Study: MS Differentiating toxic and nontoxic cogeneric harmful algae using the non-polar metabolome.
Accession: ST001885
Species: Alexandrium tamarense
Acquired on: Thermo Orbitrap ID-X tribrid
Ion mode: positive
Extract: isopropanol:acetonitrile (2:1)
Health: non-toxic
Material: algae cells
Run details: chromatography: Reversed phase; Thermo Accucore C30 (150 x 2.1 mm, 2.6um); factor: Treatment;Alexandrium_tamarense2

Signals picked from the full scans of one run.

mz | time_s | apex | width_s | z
703.588 | 145 | 1.8e6 | 3 | -
475.376 | 145 | 1.6e6 | 4 | 1
331.284 | 145 | 1.5e6 | 4 | 1
433.329 | 145 | 1.5e6 | 3 | -
313.274 | 145 | 1.3e6 | 4 | 1
374.307 | 145 | 1.3e6 | 3 | -
920.586 | 145 | 9.6e5 | 3 | 1
615.366 | 145 | 9.6e5 | 3 | -
850.498 | 145 | 9.4e5 | 3 | 1
683.544 | 145 | 9.3e5 | 2 | -
533.255 | 145 | 9.1e5 | 4 | 1
878.578 | 145 | 7.4e5 | 5 | 1
434.332 | 145 | 6.9e5 | 3 | -
1360.071 | 145 | 6.8e5 | 2 | -
613.352 | 145 | 6.7e5 | 3 | -
348.311 | 145 | 6.3e5 | 3 | -
679.418 | 145 | 3.6e6 | 3 | 1
626.484 | 145 | 1.8e6 | 3 | 1
846.536 | 145 | 1.8e6 | 5 | 1
832.594 | 145 | 1.3e6 | 9 | -
830.578 | 145 | 1.3e6 | 19 | 1
713.511 | 145 | 1.3e6 | 4 | 1
413.324 | 145 | 1.2e6 | 3 | -
406.329 | 145 | 1.1e6 | 4 | 1
631.439 | 145 | 1.0e6 | 2 | 1
660.424 | 145 | 1.0e6 | 3 | 1
437.287 | 145 | 1.0e6 | 3 | -
408.368 | 145 | 9.2e5 | 4 | -
519.402 | 145 | 7.6e5 | 4 | -
575.428 | 145 | 6.7e5 | 5 | -
473.360 | 145 | 6.5e5 | 3 | -
447.345 | 145 | 6.5e5 | 5 | -
918.609 | 146 | 2.5e6 | 7 | 1
654.437 | 146 | 1.3e6 | 4 | 1
587.413 | 146 | 1.1e6 | 3 | 1
745.508 | 146 | 9.8e5 | 4 | -
862.604 | 146 | 6.7e5 | 15 | -
730.568 | 146 | 6.5e5 | 3 | -
940.570 | 146 | 6.4e5 | 4 | 1
717.545 | 146 | 3.1e6 | 3 | 1
408.308 | 146 | 2.6e6 | 4 | 1
582.458 | 146 | 1.8e6 | 3 | -
740.552 | 146 | 1.7e6 | 4 | 1
735.556 | 146 | 1.7e6 | 3 | 1
503.407 | 146 | 1.3e6 | 4 | 1
712.589 | 146 | 1.3e6 | 3 | 1
812.589 | 146 | 1.2e6 | 3 | 1
828.526 | 146 | 9.7e5 | 3 | 1
572.395 | 146 | 9.5e5 | 3 | -
659.392 | 146 | 9.3e5 | 3 | -
716.549 | 146 | 7.2e5 | 4 | -
744.505 | 146 | 6.5e5 | 5 | -
778.502 | 147 | 2.2e6 | 3 | 1
228.196 | 147 | 1.6e6 | 4 | -
395.352 | 147 | 1.2e6 | 3 | 1
730.600 | 147 | 1.1e6 | 4 | 1
686.541 | 147 | 9.3e5 | 3 | 1
384.347 | 147 | 9.1e5 | 11 | -
543.387 | 147 | 8.9e5 | 3 | -
829.542 | 147 | 7.7e5 | 2 | 1
744.541 | 147 | 6.9e5 | 4 | -
364.342 | 147 | 6.8e5 | 3 | -
798.573 | 147 | 4.0e6 | 3 | 1
498.452 | 147 | 2.0e6 | 6 | 1
583.364 | 147 | 1.4e6 | 3 | -
642.515 | 147 | 1.3e6 | 3 | 1
650.463 | 147 | 1.1e6 | 2 | -
538.431 | 147 | 1.1e6 | 3 | -
338.342 | 147 | 1.0e6 | 12 | -
481.425 | 147 | 9.0e5 | 8 | 1
482.457 | 147 | 8.0e5 | 6 | -
643.397 | 147 | 7.5e5 | 7 | -
579.412 | 147 | 6.6e5 | 10 | -
467.409 | 147 | 6.5e5 | 10 | -
818.578 | 148 | 1.7e6 | 6 | 1
608.473 | 148 | 1.5e6 | 4 | 1
960.633 | 148 | 1.1e6 | 3 | 1
425.363 | 148 | 7.8e5 | 8 | -
681.434 | 148 | 3.5e6 | 4 | 1
714.494 | 148 | 2.4e6 | 4 | 1
696.526 | 148 | 2.3e6 | 6 | 1
719.450 | 148 | 1.7e6 | 4 | 1
598.489 | 148 | 1.6e6 | 3 | 1
866.578 | 148 | 1.2e6 | 3 | 1
494.405 | 148 | 1.1e6 | 3 | -
746.521 | 148 | 9.6e5 | 4 | 1
802.583 | 148 | 8.2e5 | 7 | 1
604.457 | 148 | 7.8e5 | 4 | -
746.557 | 149 | 3.7e6 | 3 | 1
704.510 | 149 | 3.5e6 | 3 | 1
760.573 | 149 | 2.4e6 | 3 | 1
742.526 | 149 | 2.0e6 | 3 | 1
526.483 | 149 | 1.3e6 | 9 | 1
564.447 | 149 | 1.0e6 | 4 | -
910.556 | 149 | 9.9e5 | 4 | 1
878.614 | 149 | 8.4e5 | 4 | 1
883.570 | 149 | 7.4e5 | 3 | -
664.478 | 150 | 3.9e6 | 4 | 1
713.462 | 150 | 1.9e6 | 3 | 1
656.452 | 150 | 1.3e6 | 6 | 1
409.452 | 150 | 1.0e6 | 3 | -
638.442 | 150 | 8.7e5 | 9 | 1
568.530 | 150 | 8.5e5 | 8 | 1
596.525 | 150 | 8.0e5 | 12 | -
554.514 | 150 | 7.3e5 | 6 | -
902.395 | 150 | 6.9e5 | 3 | 1
804.562 | 150 | 3.9e6 | 5 | 1
700.479 | 150 | 3.7e6 | 3 | 1
888.599 | 150 | 3.3e6 | 6 | 1
554.463 | 150 | 2.1e6 | 3 | 1
886.583 | 150 | 2.0e6 | 6 | 1
770.557 | 150 | 1.5e6 | 3 | 1
705.434 | 150 | 1.4e6 | 4 | 1
784.573 | 150 | 1.2e6 | 3 | 1
760.536 | 150 | 8.6e5 | 3 | 1
614.463 | 150 | 8.0e5 | 5 | 1
843.594 | 150 | 7.3e5 | 5 | -
606.440 | 150 | 6.7e5 | 8 | -
788.567 | 151 | 2.7e6 | 7 | 1
652.500 | 151 | 2.7e6 | 3 | 1
484.436 | 151 | 1.1e6 | 7 | 1
520.421 | 151 | 1.0e6 | 3 | -
619.418 | 151 | 7.7e5 | 6 | -
568.494 | 151 | 7.7e5 | 11 | 1
407.313 | 151 | 7.7e5 | 3 | -
670.525 | 151 | 6.2e5 | 5 | 1
409.329 | 151 | 4.5e6 | 3 | 1
510.436 | 151 | 2.6e6 | 3 | 1
404.373 | 151 | 2.2e6 | 3 | 1
578.409 | 151 | 1.7e6 | 10 | -
786.552 | 151 | 1.5e6 | 4 | 1
431.384 | 151 | 1.4e6 | 9 | 1
512.467 | 151 | 1.0e6 | 10 | -
317.248 | 151 | 8.6e5 | 3 | -
473.431 | 151 | 8.4e5 | 4 | 1
600.447 | 152 | 1.4e6 | 4 | 1
756.541 | 152 | 1.1e6 | 3 | 1
483.347 | 152 | 8.1e5 | 3 | -
496.472 | 152 | 7.8e5 | 10 | -
405.213 | 152 | 7.2e5 | 23 | -
684.541 | 152 | 7.0e5 | 9 | 1
854.614 | 152 | 6.2e5 | 3 | 1
728.510 | 152 | 3.5e6 | 4 | 1
505.329 | 152 | 6.8e5 | 3 | -
917.591 | 153 | 3.8e6 | 3 | 1
934.617 | 153 | 3.6e6 | 4 | 1
962.648 | 153 | 2.5e6 | 3 | 1
466.410 | 153 | 2.4e6 | 3 | 1
950.635 | 153 | 1.5e6 | 3 | 1
863.559 | 153 | 6.8e5 | 3 | 1
638.572 | 153 | 6.7e5 | 9 | 1
608.473 | 153 | 1.3e6 | 3 | -
584.525 | 153 | 6.3e5 | 12 | -
730.526 | 154 | 1.1e6 | 4 | 1
772.573 | 154 | 1.1e6 | 3 | 1
714.446 | 154 | 8.6e5 | 4 | -
834.609 | 154 | 7.3e5 | 4 | 1
702.494 | 155 | 2.7e6 | 3 | 1
422.384 | 155 | 1.6e6 | 4 | 1
658.468 | 155 | 9.9e5 | 4 | -
640.457 | 155 | 8.3e5 | 9 | -
786.588 | 155 | 7.5e5 | 3 | 1
707.450 | 155 | 6.2e5 | 4 | 1
583.415 | 155 | 3.2e6 | 6 | 1
652.479 | 155 | 7.2e5 | 6 | 1
951.508 | 156 | 4.8e6 | 4 | 1
949.561 | 156 | 1.9e6 | 3 | -
395.388 | 156 | 5.0e6 | 4 | 1
776.462 | 156 | 4.1e6 | 3 | 1
412.415 | 156 | 2.1e6 | 4 | 1
440.446 | 156 | 6.6e5 | 4 | -
1875.070 | 156 | 6.3e5 | 2 | 1
678.494 | 157 | 4.3e6 | 4 | 1
378.358 | 157 | 2.4e6 | 2 | 1
546.437 | 157 | 2.1e6 | 4 | 1
564.447 | 157 | 1.7e6 | 3 | 1
436.342 | 157 | 1.4e6 | 4 | 1
361.331 | 157 | 1.3e6 | 2 | 1
293.248 | 157 | 1.3e6 | 3 | -
828.547 | 157 | 8.3e5 | 3 | 1
780.599 | 157 | 6.3e5 | 4 | -
806.557 | 157 | 6.2e5 | 3 | -
776.438 | 157 | 2.7e6 | 3 | 1
767.509 | 157 | 1.9e6 | 3 | 1
478.389 | 157 | 1.0e6 | 4 | -
826.532 | 157 | 8.8e5 | 3 | 1
748.573 | 157 | 6.4e5 | 4 | 1
683.449 | 158 | 3.1e6 | 3 | 1
442.473 | 158 | 3.1e6 | 3 | 1
744.541 | 158 | 1.3e6 | 3 | 1
552.535 | 158 | 8.9e5 | 2 | -
703.508 | 158 | 6.8e5 | 3 | 2
413.266 | 158 | 4.1e6 | 3 | 1
992.682 | 158 | 3.7e6 | 3 | 1
826.604 | 158 | 3.6e6 | 3 | 1
936.569 | 158 | 3.5e6 | 3 | 1
465.430 | 158 | 2.0e6 | 3 | 1
482.457 | 158 | 1.8e6 | 3 | 1
657.497 | 158 | 1.4e6 | 3 | 1
848.513 | 158 | 1.4e6 | 3 | 1
455.334 | 158 | 1.3e6 | 2 | -
385.390 | 158 | 1.3e6 | 3 | 1
806.533 | 158 | 1.2e6 | 3 | 1
342.350 | 158 | 1.1e6 | 3 | -
284.295 | 158 | 1.0e6 | 3 | -
753.612 | 158 | 1.0e6 | 3 | 1
659.482 | 158 | 9.1e5 | 3 | 2
726.494 | 158 | 9.0e5 | 4 | 1
681.495 | 158 | 7.8e5 | 4 | 2
517.423 | 158 | 6.5e5 | 3 | -
363.335 | 159 | 4.6e6 | 3 | 1
704.510 | 159 | 3.1e6 | 4 | 1
343.263 | 159 | 1.6e6 | 3 | 1
703.680 | 159 | 1.6e6 | 3 | 1
880.594 | 159 | 1.3e6 | 3 | 1
754.526 | 159 | 9.3e5 | 5 | 1
409.368 | 159 | 9.0e5 | 3 | -
854.635 | 159 | 8.9e5 | 2 | -
922.560 | 159 | 8.1e5 | 5 | 1
782.578 | 159 | 7.9e5 | 3 | -
360.290 | 159 | 7.7e5 | 4 | -
461.360 | 159 | 6.8e5 | 4 | -
912.605 | 159 | 6.5e5 | 3 | -
768.583 | 159 | 6.3e5 | 6 | 1
804.562 | 159 | 2.9e6 | 3 | 1
868.570 | 159 | 2.2e6 | 6 | 1
755.521 | 159 | 2.0e6 | 3 | 1
1018.646 | 159 | 1.1e6 | 3 | -
495.441 | 159 | 8.8e5 | 8 | -
333.242 | 159 | 8.8e5 | 3 | -
1884.057 | 159 | 8.7e5 | 4 | -
439.378 | 159 | 8.2e5 | 4 | 1
1032.662 | 159 | 7.6e5 | 3 | 1
990.703 | 159 | 6.5e5 | 4 | 1
798.588 | 160 | 2.4e6 | 6 | -
976.599 | 160 | 2.0e6 | 4 | 1
607.436 | 160 | 1.5e6 | 4 | 1
1879.604 | 160 | 1.3e6 | 2 | 1
974.564 | 160 | 7.5e5 | 5 | 1
756.541 | 161 | 1.7e6 | 6 | 1
684.484 | 161 | 1.5e6 | 6 | 1
875.584 | 161 | 1.4e6 | 3 | 1
668.489 | 161 | 1.3e6 | 9 | -
766.583 | 161 | 3.1e6 | 3 | 1
788.567 | 161 | 2.8e6 | 3 | 1
880.539 | 161 | 1.5e6 | 3 | 1
666.473 | 161 | 9.3e5 | 7 | 1
806.578 | 161 | 7.8e5 | 5 | 1
976.651 | 161 | 6.4e5 | 4 | -
812.604 | 162 | 1.6e6 | 4 | 1
799.592 | 162 | 1.5e6 | 5 | 1
644.489 | 162 | 1.0e6 | 8 | -
502.410 | 162 | 8.4e5 | 5 | 1
974.620 | 162 | 7.8e5 | 5 | -
828.599 | 162 | 3.1e6 | 4 | 1
593.441 | 162 | 2.1e6 | 3 | 1
660.484 | 162 | 1.9e6 | 8 | 1
708.484 | 162 | 1.7e6 | 7 | 1
578.409 | 162 | 1.1e6 | 3 | -
1885.061 | 162 | 1.1e6 | 5 | 1
690.473 | 162 | 7.2e5 | 6 | 1
698.557 | 163 | 4.5e6 | 3 | 1
830.614 | 163 | 4.4e6 | 6 | 1
656.510 | 163 | 4.3e6 | 3 | 1
712.572 | 163 | 3.6e6 | 3 | 1
730.583 | 163 | 2.8e6 | 4 | 1
436.342 | 163 | 2.4e6 | 3 | 1
393.298 | 163 | 2.1e6 | 7 | 1
792.541 | 163 | 1.9e6 | 4 | 1
561.415 | 163 | 1.8e6 | 3 | 1
478.389 | 163 | 1.7e6 | 4 | 1
540.499 | 163 | 1.4e6 | 10 | 1
724.557 | 163 | 1.3e6 | 3 | 1
654.494 | 163 | 1.3e6 | 6 | 1
611.452 | 163 | 1.3e6 | 3 | 1
492.405 | 163 | 1.1e6 | 4 | 1
654.515 | 163 | 9.7e5 | 3 | -
453.394 | 163 | 8.9e5 | 6 | 1
832.573 | 163 | 3.9e6 | 3 | 1
583.415 | 163 | 2.7e6 | 4 | 1
423.383 | 163 | 1.0e6 | 4 | -
659.450 | 164 | 9.1e5 | 7 | 1
665.439 | 164 | 8.9e5 | 5 | 1
1080.798 | 164 | 7.0e5 | 3 | 1
765.603 | 164 | 4.8e6 | 2 | 1
792.518 | 164 | 4.3e6 | 3 | 1
742.637 | 164 | 4.2e6 | 3 | 1
760.647 | 164 | 3.9e6 | 3 | 1
708.416 | 164 | 3.4e6 | 3 | 1
722.431 | 164 | 2.4e6 | 3 | 1
955.539 | 164 | 2.3e6 | 2 | 1
643.293 | 164 | 2.2e6 | 3 | -
746.596 | 164 | 2.0e6 | 2 | -
666.368 | 164 | 1.6e6 | 3 | 1
764.606 | 164 | 1.2e6 | 2 | -
741.640 | 164 | 1.2e6 | 3 | -
642.473 | 164 | 1.0e6 | 8 | -
647.429 | 164 | 9.4e5 | 5 | -
402.339 | 164 | 9.0e5 | 3 | -
697.444 | 164 | 8.4e5 | 4 | 1
661.465 | 164 | 8.0e5 | 4 | -
610.489 | 164 | 7.2e5 | 2 | -
279.159 | 164 | 6.3e5 | 7 | -
673.445 | 164 | 6.3e5 | 7 | -
381.298 | 165 | 3.6e6 | 2 | -
647.450 | 165 | 3.0e6 | 3 | 1
621.311 | 165 | 2.8e6 | 3 | 1
715.455 | 165 | 2.1e6 | 4 | 1
739.606 | 165 | 1.4e6 | 2 | 1
388.342 | 165 | 1.4e6 | 9 | -
759.651 | 165 | 1.0e6 | 3 | -
359.316 | 165 | 8.8e5 | 3 | -
259.190 | 165 | 8.7e5 | 6 | -
777.455 | 165 | 8.4e5 | 2 | -
545.454 | 165 | 8.3e5 | 3 | -
686.499 | 165 | 7.3e5 | 6 | 1
625.446 | 165 | 7.1e5 | 5 | -
857.610 | 165 | 6.9e5 | 5 | 1
772.500 | 166 | 3.8e6 | 3 | 1
886.536 | 166 | 1.2e6 | 7 | 1
701.439 | 166 | 9.2e5 | 3 | 1
1036.772 | 166 | 6.4e5 | 3 | 1
904.524 | 166 | 6.3e5 | 3 | -
760.500 | 166 | 1.2e6 | 4 | -
1150.794 | 166 | 1.1e6 | 2 | 1
1717.050 | 166 | 1.0e6 | 2 | 1
694.466 | 166 | 9.8e5 | 4 | 1
680.531 | 166 | 8.4e5 | 5 | 1
605.420 | 167 | 2.9e6 | 3 | 1
696.484 | 167 | 2.4e6 | 4 | 1
810.496 | 167 | 9.8e5 | 4 | 1
648.484 | 167 | 7.6e5 | 4 | 1
642.494 | 167 | 2.8e6 | 6 | 1
1555.921 | 167 | 2.0e6 | 3 | 1
331.227 | 167 | 1.9e6 | 3 | -
1741.050 | 167 | 1.6e6 | 3 | 1
854.577 | 167 | 1.2e6 | 4 | 1
767.473 | 167 | 7.9e5 | 3 | 1
659.467 | 167 | 6.5e5 | 5 | -
812.531 | 168 | 4.4e6 | 4 | 1
694.504 | 168 | 2.9e6 | 8 | 1
794.557 | 168 | 1.8e6 | 4 | 1
757.545 | 168 | 1.2e6 | 3 | 1
670.526 | 168 | 9.6e5 | 3 | 1
868.594 | 168 | 6.2e5 | 4 | -
692.488 | 168 | 2.6e6 | 7 | 1
979.539 | 168 | 1.3e6 | 4 | 1
666.530 | 168 | 7.3e5 | 4 | -
948.720 | 168 | 7.0e5 | 3 | 1
670.504 | 168 | 6.3e5 | 6 | -
728.567 | 169 | 2.4e6 | 4 | 1
806.557 | 169 | 1.6e6 | 5 | 1
680.510 | 169 | 1.5e6 | 3 | 1
662.499 | 169 | 1.2e6 | 4 | 1
596.452 | 169 | 9.6e5 | 3 | 1
972.714 | 169 | 7.8e5 | 3 | 1
622.504 | 169 | 7.8e5 | 6 | 1
498.452 | 169 | 7.4e5 | 3 | -
458.420 | 169 | 7.1e5 | 3 | -
675.462 | 169 | 6.5e5 | 4 | 1
554.514 | 169 | 6.5e5 | 4 | -
367.336 | 169 | 2.0e6 | 3 | 1
416.373 | 169 | 1.9e6 | 9 | -
610.468 | 169 | 1.2e6 | 7 | 1
904.693 | 169 | 1.2e6 | 3 | 1
698.557 | 169 | 1.2e6 | 3 | -
699.460 | 169 | 7.7e5 | 7 | 1
636.505 | 169 | 7.7e5 | 3 | -
945.656 | 170 | 7.9e5 | 4 | -
624.484 | 170 | 6.9e5 | 3 | -
700.536 | 171 | 2.2e6 | 4 | 1
706.526 | 171 | 1.1e6 | 5 | 1
946.640 | 171 | 9.2e5 | 3 | 1
884.667 | 171 | 8.2e5 | 3 | 1
860.667 | 171 | 8.0e5 | 3 | -
774.516 | 171 | 4.9e6 | 3 | 1
463.378 | 171 | 8.4e5 | 4 | -
770.557 | 171 | 6.2e5 | 3 | 1
736.515 | 172 | 3.1e6 | 7 | 1
1004.630 | 172 | 1.5e6 | 4 | 1
1750.036 | 172 | 8.0e5 | 5 | -
904.724 | 172 | 7.6e5 | 3 | 1
1046.678 | 172 | 7.5e5 | 3 | 1
852.574 | 172 | 7.2e5 | 2 | -
814.547 | 172 | 5.0e6 | 5 | 1
1559.952 | 172 | 4.3e6 | 3 | 1
333.242 | 172 | 3.0e6 | 4 | 1
868.651 | 172 | 2.6e6 | 4 | 1
848.625 | 172 | 1.9e6 | 6 | -
574.468 | 172 | 1.4e6 | 4 | -
856.593 | 172 | 1.1e6 | 4 | 1
173.448 | 172 | 1.1e6 | 6 | -
635.467 | 172 | 9.6e5 | 4 | -
830.509 | 172 | 9.2e5 | 3 | -
331.227 | 172 | 7.4e5 | 3 | -
623.536 | 172 | 6.9e5 | 3 | -
636.471 | 172 | 6.7e5 | 3 | -
607.436 | 173 | 5.1e6 | 3 | 1
813.526 | 173 | 2.6e6 | 3 | 1
713.518 | 173 | 2.2e6 | 6 | 1
